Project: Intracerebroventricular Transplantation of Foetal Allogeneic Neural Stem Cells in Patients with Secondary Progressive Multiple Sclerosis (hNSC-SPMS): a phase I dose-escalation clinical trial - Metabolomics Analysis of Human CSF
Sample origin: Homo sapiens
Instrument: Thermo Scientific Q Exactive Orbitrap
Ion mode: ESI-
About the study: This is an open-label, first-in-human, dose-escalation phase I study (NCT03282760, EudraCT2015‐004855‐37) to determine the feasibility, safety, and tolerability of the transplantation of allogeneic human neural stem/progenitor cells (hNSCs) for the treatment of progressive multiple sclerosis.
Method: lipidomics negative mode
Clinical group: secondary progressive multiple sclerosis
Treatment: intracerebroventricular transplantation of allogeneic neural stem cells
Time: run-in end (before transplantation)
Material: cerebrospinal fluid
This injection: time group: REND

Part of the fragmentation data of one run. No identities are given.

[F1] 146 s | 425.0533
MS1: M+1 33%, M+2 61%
  55.0706 751
  56.0775 734
  60.0438 823
  92.8880 881
  113.9583 824
  122.0232 874
  266.2706 903
  407.9060 999

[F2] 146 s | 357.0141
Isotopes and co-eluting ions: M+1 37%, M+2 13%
  59.9932 95
  73.0733 117
  111.0660 124
  129.8669 112
  149.0086 279
  233.0992 127
  263.7613 155
  264.9839 156
  297.0465 470
  299.0265 251
  357.0141 999

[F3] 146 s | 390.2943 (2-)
  59.0124 214
  208.9759 251
  209.9760 232
  266.9630 64
  267.9645 69
  282.9951 284
  283.9954 655
  284.9939 61
  299.0266 349
  300.0271 999
  301.0275 89
  302.0060 73
  318.0375 38
  374.0456 61

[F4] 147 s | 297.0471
  54.0791 15
  74.9894 39
  93.0000 26
  145.8358 18
  149.0086 713
  216.2670 19
  223.0281 28
  251.2496 19
  264.9845 441
  281.0164 276
  282.9951 59
  297.0473 999

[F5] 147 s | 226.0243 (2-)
  74.9892 25
  75.9891 6
  76.9861 14
  92.9999 15
  93.9990 11
  94.9966 10
  150.0088 14
  151.0047 8
  152.0060 6
  175.6369 7
  209.9752 17
  209.9947 21
  226.0259 999
  244.0364 21

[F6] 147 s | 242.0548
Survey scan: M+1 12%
  91.0207 52
  92.0198 25
  92.0248 10
  92.9999 13
  93.0173 29
  224.0285 168
  225.0251 82
  226.0258 999

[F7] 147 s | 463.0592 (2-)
  89.0414 999
  143.0193 101
  163.4183 107
  182.9026 118
  277.3396 111
  282.9591 220
  300.2441 99
  328.3615 106
  340.9828 121
  356.9769 168
  373.0085 380
  373.0649 755
  414.7153 106
  463.0590 380

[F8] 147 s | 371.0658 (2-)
  60.5178 44
  84.6787 55
  89.0045 52
  89.0414 640
  127.3916 52
  149.0083 394
  181.3877 61
  223.0279 999
  371.0683 90

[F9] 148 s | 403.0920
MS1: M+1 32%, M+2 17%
  89.0414 86
  165.0041 27
  222.9919 41
  264.9845 280
  267.0000 24
  281.0161 119
  282.9945 72
  297.0106 51
  299.0262 107
  301.0070 37
  313.0423 999
  315.0226 28
  387.0609 84
  403.0953 28

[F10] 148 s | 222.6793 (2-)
  74.9893 999
  93.0000 469
  149.0082 558
  206.9968 520
  241.0391 281

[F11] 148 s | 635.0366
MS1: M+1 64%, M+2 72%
  63.0553 85
  66.8926 79
  71.0095 103
  222.7466 107
  331.0124 99
  352.3831 98
  376.1237 102
  418.9590 999
  491.0005 133

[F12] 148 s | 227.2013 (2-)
  54.5693 33
  56.2788 33
  63.9328 29
  66.6402 32
  86.4441 40
  94.9970 56
  114.4117 33
  116.8466 34
  151.1710 44
  189.5165 40
  227.2011 999
  245.0331 46

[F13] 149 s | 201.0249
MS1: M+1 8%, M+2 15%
  59.0124 999
  157.0346 49
  159.0140 49
  201.0249 111

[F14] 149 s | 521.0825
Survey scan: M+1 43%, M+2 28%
  73.0531 199
  89.0414 591
  125.9859 252
  282.9962 450
  299.0262 382
  316.0887 292
  340.9836 999
  371.0682 540
  393.6713 247
  431.0345 678
  521.0831 589

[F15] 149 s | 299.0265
  59.0123 67
  84.9567 22
  92.9998 30
  149.0088 183
  150.9880 61
  151.0048 109
  207.8157 24
  208.9760 34
  223.0287 73
  266.9632 138
  266.9840 116
  268.9418 27
  282.9944 999
  299.0231 137

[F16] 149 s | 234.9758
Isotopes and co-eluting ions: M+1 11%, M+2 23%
  56.7956 34
  59.0124 999
  67.7577 37
  69.9802 39
  94.3286 43
  174.2457 42
  207.9508 74

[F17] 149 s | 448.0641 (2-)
  93.4319 162
  122.7887 165
  148.2146 173
  209.9769 199
  223.0285 493
  224.0286 304
  225.0068 918
  226.0078 999
  245.4660 201
  246.6471 160
  301.7360 159
  320.9885 195
  358.0140 305
  433.8658 196

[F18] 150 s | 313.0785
  59.9658 13
  74.9893 140
  91.0207 999
  93.0000 132
  223.0278 29
  297.0463 19

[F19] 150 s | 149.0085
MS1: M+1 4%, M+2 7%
  59.9658 8
  74.9893 77
  92.9999 68
  149.0085 999

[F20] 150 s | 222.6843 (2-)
  74.9893 999
  92.9999 428
  149.0083 577
  206.9961 354
  241.0405 225

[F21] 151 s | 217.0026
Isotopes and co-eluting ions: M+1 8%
  59.0124 999
  103.8516 20
  107.9097 23
  132.9805 45
  174.9915 399
  217.0024 146

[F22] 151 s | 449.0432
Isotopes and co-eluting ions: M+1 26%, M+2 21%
  74.9895 107
  89.0414 114
  225.0069 332
  225.0269 134
  227.0048 237
  268.9430 956
  299.0267 188
  324.0264 88
  342.9623 999
  358.9926 702
  360.9743 134
  377.0047 212
  433.0141 118
  449.0432 972

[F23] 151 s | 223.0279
  59.9659 6
  74.9894 56
  93.0000 23
  149.0085 37
  206.9965 22
  223.0279 999

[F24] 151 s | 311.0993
  89.0414 638
  105.9556 58
  149.0083 114
  221.0491 172
  223.0286 112
  279.0371 204
  295.0669 70
  311.0992 999

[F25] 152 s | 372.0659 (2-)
  65.3702 49
  83.8532 58
  89.0414 999
  89.6765 51
  90.0409 210
  90.0458 56
  91.3391 53
  149.0083 157
  185.9873 57
  223.0283 250
  224.0287 199
  282.9969 61
  318.4503 54
  386.0721 56

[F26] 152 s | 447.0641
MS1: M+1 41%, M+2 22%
  59.0125 51
  89.0415 519
  91.0206 40
  91.0383 96
  165.0400 41
  208.9756 202
  223.0281 522
  225.0072 999
  243.0182 86
  266.9630 76
  282.9953 65
  284.9940 43
  357.0111 398
  431.6629 36

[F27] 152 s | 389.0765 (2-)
  59.0124 193
  89.0414 15
  149.0088 33
  150.9877 16
  208.9759 333
  266.9633 95
  268.9431 13
  281.0158 20
  282.9953 689
  299.0264 999
  301.0060 108
  317.0376 39
  357.0142 15
  373.0443 44

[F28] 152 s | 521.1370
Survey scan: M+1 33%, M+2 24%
  59.0124 389
  89.0414 754
  281.0158 210
  282.9953 219
  299.0266 200
  339.0035 136
  340.9830 365
  355.0363 69
  371.0659 999
  398.9716 41
  415.0030 79
  431.0332 185
  445.0841 90
  461.1154 116

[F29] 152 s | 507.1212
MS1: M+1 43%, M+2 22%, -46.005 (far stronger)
  59.0123 48
  89.0413 469
  208.9776 38
  225.0078 109
  281.0156 200
  282.9953 52
  299.0271 76
  339.0034 110
  355.0357 42
  362.9933 37
  371.0659 999
  416.9766 39
  445.0852 87
  461.1172 157

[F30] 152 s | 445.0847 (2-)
  89.0414 999
  105.4238 15
  158.8403 14
  163.0612 14
  231.9358 13
  232.0314 15
  264.9822 15
  266.9635 25
  282.9955 120
  339.0039 77
  355.0352 429
  357.0154 82
  377.1764 15
  445.0854 403

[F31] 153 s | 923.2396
  89.0414 481
  264.9846 16
  281.0162 182
  282.9955 80
  299.0266 125
  339.0041 87
  355.0350 53
  357.0133 17
  371.0661 999
  373.0453 21
  389.0770 21
  445.0854 126
  461.1164 322
  593.1245 23

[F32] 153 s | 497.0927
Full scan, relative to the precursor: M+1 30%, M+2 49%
  59.9742 748
  72.0091 811
  77.1102 809
  126.8440 764
  163.0378 810
  193.1694 999
  226.1080 877
  303.2967 891
  419.9163 862

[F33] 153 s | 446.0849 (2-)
  89.0414 999
  90.0407 79
  90.0453 67
  99.2739 32
  265.9865 40
  282.9947 79
  283.9958 99
  328.6930 32
  340.0033 100
  355.0349 80
  356.0360 383
  358.0156 72
  427.1915 31
  446.0855 505

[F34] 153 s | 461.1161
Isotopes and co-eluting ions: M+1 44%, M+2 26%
  89.0414 858
  223.0281 34
  264.9853 39
  281.0159 302
  282.9951 77
  339.0037 187
  355.0357 64
  357.0142 19
  371.0661 999
  375.0250 18
  445.0846 97
  461.1155 31

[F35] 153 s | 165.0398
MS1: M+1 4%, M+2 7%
  74.9893 70
  91.0206 45
  92.9999 53
  149.0085 999
  150.0083 17
  165.0399 162

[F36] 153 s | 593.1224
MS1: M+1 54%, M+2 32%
  84.9537 40
  87.9626 38
  89.0414 999
  159.1048 42
  260.9432 47
  281.8326 50
  340.9824 234
  413.0183 45
  415.0013 83
  431.0313 103
  593.1215 355

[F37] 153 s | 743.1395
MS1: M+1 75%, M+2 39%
  53.0510 82
  89.0415 639
  98.8572 93
  136.8867 110
  219.2303 95
  271.0613 99
  490.9994 999
  563.0455 150
  653.0934 222

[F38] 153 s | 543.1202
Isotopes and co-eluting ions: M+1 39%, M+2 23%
  75.8844 71
  89.0413 623
  153.8392 61
  281.0159 258
  321.0522 148
  339.0046 85
  355.0389 84
  371.0655 999
  373.4057 70
  445.0849 162
  461.1167 158
  485.0654 86
  501.0944 89
  525.5366 92

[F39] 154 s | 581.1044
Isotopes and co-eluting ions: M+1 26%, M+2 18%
  89.0413 393
  202.1852 228
  213.7948 232
  299.0266 315
  340.9827 710
  391.1376 227
  431.0316 273
  491.0005 999
  521.0853 460

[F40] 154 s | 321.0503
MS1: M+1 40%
  57.0370 70
  220.0073 99
  223.0278 420
  261.0387 92
  279.0397 999
  321.0505 766

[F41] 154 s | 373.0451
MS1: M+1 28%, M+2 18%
  89.0414 215
  91.0206 82
  91.0382 23
  208.9754 23
  223.0276 24
  225.0064 29
  225.0255 25
  266.9631 76
  282.9949 999
  284.9738 19
  301.0056 25
  356.9724 21
  357.0140 256
  373.0447 448

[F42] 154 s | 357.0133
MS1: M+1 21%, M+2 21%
  69.9723 115
  103.9367 117
  290.6824 148
  293.0869 135
  297.0469 210
  357.0118 999

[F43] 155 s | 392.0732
  58.0170 174
  73.0545 183
  97.1301 194
  120.1556 199
  209.9747 190
  210.9736 228
  225.9462 201
  234.9427 221
  263.7444 250
  285.9926 493
  300.0285 494
  301.0231 356
  302.0250 999

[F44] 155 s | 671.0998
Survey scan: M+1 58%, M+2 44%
  66.0738 15
  94.0195 16
  105.8567 17
  161.1702 17
  164.0138 19
  253.2874 18
  302.2530 17
  367.8918 18
  490.9995 999
  493.6682 17
  583.2310 18

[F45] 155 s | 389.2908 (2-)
  59.0124 113
  89.0415 12
  149.0089 19
  208.9756 337
  266.9638 114
  268.9460 13
  281.0162 16
  282.9952 605
  283.9948 27
  299.0264 999
  300.0255 25
  301.0051 81
  317.0332 18
  373.0446 50

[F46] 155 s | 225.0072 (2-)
  74.9892 999
  76.9861 353
  92.9996 560
  94.9966 264
  149.0089 607
  151.0050 511
  208.9781 649
  208.9916 727
  243.0356 436

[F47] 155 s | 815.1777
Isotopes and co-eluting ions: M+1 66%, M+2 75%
  61.9794 310
  81.0960 354
  89.0414 999
  491.0016 839
  529.5047 414

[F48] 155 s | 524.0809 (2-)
  59.0123 512
  61.9870 935
  89.0412 766
  121.4553 201
  342.9820 277
  343.9824 207
  373.0615 208
  374.0646 999
  428.6354 213
  434.0269 179
  448.0739 222
  452.0269 209
  464.1118 264
  524.0849 423

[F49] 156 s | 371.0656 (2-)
  72.5791 17
  89.0414 999
  90.5453 17
  141.8749 18
  149.0085 143
  220.2412 25
  223.0280 372
  264.9859 41
  281.0156 163
  339.0034 114
  348.4277 18
  357.0173 22
  371.0665 171
  375.0245 42

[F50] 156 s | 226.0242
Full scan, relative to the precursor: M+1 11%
  74.9893 16
  75.9889 12
  76.9860 12
  92.9999 16
  93.9992 16
  94.9966 13
  149.0079 9
  150.0077 26
  151.0059 9
  152.0052 10
  209.9752 29
  209.9954 20
  226.0259 999

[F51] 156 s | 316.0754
  74.9893 124
  74.9931 24
  75.9888 46
  75.9927 26
  76.9863 34
  91.0206 999
  92.0195 261
  92.0250 72
  92.9999 166
  93.0175 395
  93.9993 42
  94.9970 72

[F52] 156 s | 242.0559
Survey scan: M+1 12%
  74.9894 12
  91.0204 44
  92.0202 28
  92.9999 17
  93.0176 35
  94.9967 11
  151.0055 14
  224.0283 135
  225.0253 77
  226.0257 999

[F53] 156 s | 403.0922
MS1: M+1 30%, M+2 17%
  67.9899 44
  89.0416 127
  144.0124 41
  219.0150 43
  264.9837 353
  281.0169 165
  282.9951 93
  297.0096 62
  299.0269 157
  301.0071 94
  313.0420 999
  387.0617 58

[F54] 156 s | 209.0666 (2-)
  52.4227 16
  60.4299 16
  60.7840 16
  67.5722 19
  74.9892 38
  80.0490 29
  81.7515 17
  93.0003 27
  94.5424 22
  121.4096 19
  149.0086 999
  150.9872 22
  167.0191 50
  227.4442 24

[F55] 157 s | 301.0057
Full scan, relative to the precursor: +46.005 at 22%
  99.9721 149
  108.9503 146
  153.0355 139
  210.9553 696
  227.1067 250
  282.9952 999
  284.9958 850
  301.0023 776

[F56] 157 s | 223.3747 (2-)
  74.9893 999
  93.0000 389
  149.0086 554
  206.9968 354
  241.0388 260

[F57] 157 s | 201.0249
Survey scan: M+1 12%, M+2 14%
  58.9643 13
  59.0124 999
  59.0592 10
  157.0345 52
  159.0144 53
  201.0246 123

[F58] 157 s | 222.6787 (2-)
  74.9893 999
  92.9999 398
  149.0085 635
  206.9966 369
  241.0377 279

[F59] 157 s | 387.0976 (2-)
  74.9893 91
  86.6526 28
  87.7799 27
  89.0413 105
  91.0208 33
  92.9999 112
  149.0085 999
  159.0692 28
  165.0399 863
  262.8605 30
  264.9850 85
  281.0160 92
  297.0470 408
  299.0276 94

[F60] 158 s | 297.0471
  74.9894 21
  149.0084 571
  183.9510 14
  223.0276 32
  264.9846 432
  281.0157 254
  282.9958 45
  297.0471 999

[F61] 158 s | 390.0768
  59.0123 211
  134.1188 34
  195.0577 34
  208.9760 195
  209.9761 212
  240.2179 33
  267.9639 91
  282.9973 169
  283.9962 588
  299.0261 351
  300.0270 999
  302.0070 96
  318.0406 43
  353.6534 41

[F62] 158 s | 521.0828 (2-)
  59.0124 452
  89.0414 648
  281.0159 203
  282.9950 153
  299.0260 207
  339.0053 92
  340.9825 342
  355.0353 49
  371.0659 999
  415.0036 70
  431.0328 155
  445.0848 100
  461.1143 135
  521.0832 229

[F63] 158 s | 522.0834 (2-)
  59.0124 621
  89.0414 784
  282.0167 143
  282.9950 130
  283.9950 140
  299.0262 126
  300.0281 230
  340.9830 196
  341.9832 323
  371.0666 276
  372.0672 999
  432.0336 189
  462.1165 171
  522.0836 258

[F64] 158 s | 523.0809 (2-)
  59.0124 649
  89.0413 895
  91.0385 111
  284.9925 112
  342.9598 212
  342.9802 228
  371.0646 166
  372.0683 98
  373.0649 999
  416.9948 136
  433.0268 409
  451.0252 120
  463.1158 202
  523.0825 237

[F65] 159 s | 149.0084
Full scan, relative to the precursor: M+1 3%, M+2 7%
  74.9893 80
  93.0000 60
  149.0085 999

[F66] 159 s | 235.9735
  52.0200 41
  59.0124 999
  98.9537 49
  157.0296 41
  201.7769 45
  208.9491 68
  210.2088 43

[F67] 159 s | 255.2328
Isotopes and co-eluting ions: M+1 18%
  176.0907 6
  255.2329 999

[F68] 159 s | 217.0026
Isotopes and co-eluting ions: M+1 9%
  55.9101 18
  59.0124 999
  132.9798 22
  154.9785 21
  156.0287 19
  174.9915 365
  217.0029 156

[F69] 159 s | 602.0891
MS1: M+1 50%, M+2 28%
  59.8964 101
  61.9869 999
  68.0208 93
  107.0137 115
  135.8904 125
  199.1523 105
  334.7139 116
  350.9765 132
  420.9541 113
  421.9550 235
  437.4900 112

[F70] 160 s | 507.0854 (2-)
  59.0123 188
  62.0345 41
  89.0414 461
  208.9765 48
  225.0069 464
  281.0160 132
  282.9949 132
  299.0273 72
  339.0037 149
  355.0356 62
  371.0658 999
  416.9839 54
  445.0845 59
  461.1164 181

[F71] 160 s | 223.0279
  74.9892 57
  92.9999 16
  135.1238 5
  149.0083 39
  206.9969 25
  223.0279 999

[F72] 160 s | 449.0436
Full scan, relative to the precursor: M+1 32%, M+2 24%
  89.0414 95
  225.0073 60
  227.0040 61
  266.9634 42
  268.9430 934
  282.9969 46
  340.9826 178
  342.9621 999
  358.9927 632
  360.9722 71
  377.0045 248
  416.9803 72
  433.0135 95
  449.0431 920

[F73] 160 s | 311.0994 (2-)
  55.3716 39
  59.8559 31
  80.0559 34
  89.0414 953
  126.4118 31
  127.2012 41
  149.0087 88
  218.5570 42
  221.0490 294
  223.0277 127
  279.0356 260
  297.0477 60
  311.0995 999

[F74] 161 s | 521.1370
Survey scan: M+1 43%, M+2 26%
  59.0124 440
  89.0414 784
  208.9757 51
  281.0161 222
  282.9950 176
  299.0267 190
  339.0032 124
  340.9825 468
  355.0360 61
  371.0660 999
  415.0032 104
  431.0317 216
  445.0845 98
  461.1129 124

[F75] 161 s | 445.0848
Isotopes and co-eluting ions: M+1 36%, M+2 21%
  89.0414 999
  153.9372 13
  159.8512 13
  163.0607 32
  174.1799 15
  243.0760 14
  264.9845 25
  281.0194 17
  282.9954 163
  339.0040 71
  355.0351 412
  357.0145 75
  413.0260 14
  445.0847 445

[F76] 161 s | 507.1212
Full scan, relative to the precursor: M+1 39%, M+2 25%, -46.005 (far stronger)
  59.0124 131
  89.0413 478
  208.9770 45
  225.0073 346
  281.0162 218
  282.9958 154
  299.0262 132
  339.0035 113
  371.0663 999
  416.9787 106
  438.0307 50
  445.0831 105
  447.3649 46
  461.1162 151

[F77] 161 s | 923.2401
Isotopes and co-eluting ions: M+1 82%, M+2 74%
  89.0414 400
  281.0159 180
  282.9940 64
  299.0262 125
  339.0042 106
  355.0352 44
  357.0127 23
  371.0659 999
  375.0197 15
  389.0776 17
  445.0849 109
  459.3946 17
  461.1158 324
  916.7219 15

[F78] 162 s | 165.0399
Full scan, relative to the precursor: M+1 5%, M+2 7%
  74.9892 62
  91.0206 47
  92.9999 57
  149.0084 999
  150.0078 16
  165.0399 158

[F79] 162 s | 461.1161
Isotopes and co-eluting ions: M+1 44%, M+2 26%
  89.0414 894
  213.1401 13
  223.0283 24
  264.9841 34
  281.0156 297
  282.9962 83
  319.3954 13
  339.0034 210
  351.8548 17
  355.0348 76
  357.0156 22
  371.0659 999
  445.0850 93
  461.1148 28

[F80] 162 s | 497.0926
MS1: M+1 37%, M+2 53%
  207.1529 809
  212.7576 999
  256.0703 747
  391.2299 802
  456.4328 838

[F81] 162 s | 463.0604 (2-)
  89.0414 974
  90.0409 51
  91.0383 158
  281.0154 94
  282.0170 56
  283.0149 212
  284.9926 59
  339.0031 44
  341.0012 182
  357.0335 58
  371.0662 156
  372.0669 142
  373.0641 999
  447.0830 135

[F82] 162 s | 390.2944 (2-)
  59.0124 286
  141.8318 56
  208.9761 247
  209.9755 242
  266.9609 49
  267.9637 73
  282.9952 270
  283.9951 672
  284.9947 70
  299.0266 287
  300.0267 999
  301.0269 120
  302.0059 90
  374.0457 59

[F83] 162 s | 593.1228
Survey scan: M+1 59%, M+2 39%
  57.0886 114
  78.8821 130
  89.0415 999
  386.0018 150
  415.8582 142
  431.0340 153
  593.1245 370

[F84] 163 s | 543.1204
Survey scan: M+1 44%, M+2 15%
  89.0413 586
  203.0934 160
  250.9076 172
  281.0173 216
  350.6726 195
  371.0648 999
  445.0880 209

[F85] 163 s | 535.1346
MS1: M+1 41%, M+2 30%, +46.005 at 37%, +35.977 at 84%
  83.1087 130
  89.0413 882
  220.0694 146
  282.9935 185
  355.0339 456
  357.0656 142
  396.9136 147
  442.0085 206
  445.0842 999
  485.5937 153

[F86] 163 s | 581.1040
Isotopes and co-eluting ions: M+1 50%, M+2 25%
  52.0112 73
  59.0124 132
  89.0414 468
  105.8897 85
  223.0279 122
  282.9956 256
  340.9831 971
  342.9616 124
  398.9713 110
  415.0002 182
  431.0355 501
  490.9994 291
  521.0831 999
  553.5553 93

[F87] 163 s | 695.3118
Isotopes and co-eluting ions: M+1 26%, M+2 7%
  59.0124 999
  83.0236 410
  91.0778 90
  108.9096 93
  112.9059 90
  156.0954 91
  251.8176 123
  621.4814 99
  695.3123 159

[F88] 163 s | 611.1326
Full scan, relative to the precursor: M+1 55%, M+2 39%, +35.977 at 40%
  55.9912 28
  89.0414 302
  150.0453 38
  249.2240 36
  282.9951 135
  340.9822 766
  342.9620 45
  398.9698 94
  415.0009 169
  431.0325 295
  449.0419 71
  505.0475 70
  521.0831 999
  555.1759 40

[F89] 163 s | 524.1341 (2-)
  59.0124 180
  61.9869 202
  89.0414 818
  91.0385 139
  284.9933 137
  341.9824 446
  342.9805 615
  343.9822 999
  374.0662 191
  401.9684 286
  417.9989 246
  432.0329 180
  433.0308 192
  434.0300 682

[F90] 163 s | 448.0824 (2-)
  57.4684 116
  72.0306 114
  85.4432 111
  89.0414 999
  90.0406 227
  91.0382 212
  112.2854 121
  150.8910 123
  225.0077 177
  226.0066 226
  342.9624 329
  357.0153 128
  358.0142 759
  448.0815 460

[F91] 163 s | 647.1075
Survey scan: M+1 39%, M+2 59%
  100.0933 118
  159.1374 134
  340.9829 521
  431.0338 260
  471.3810 147
  521.0838 999
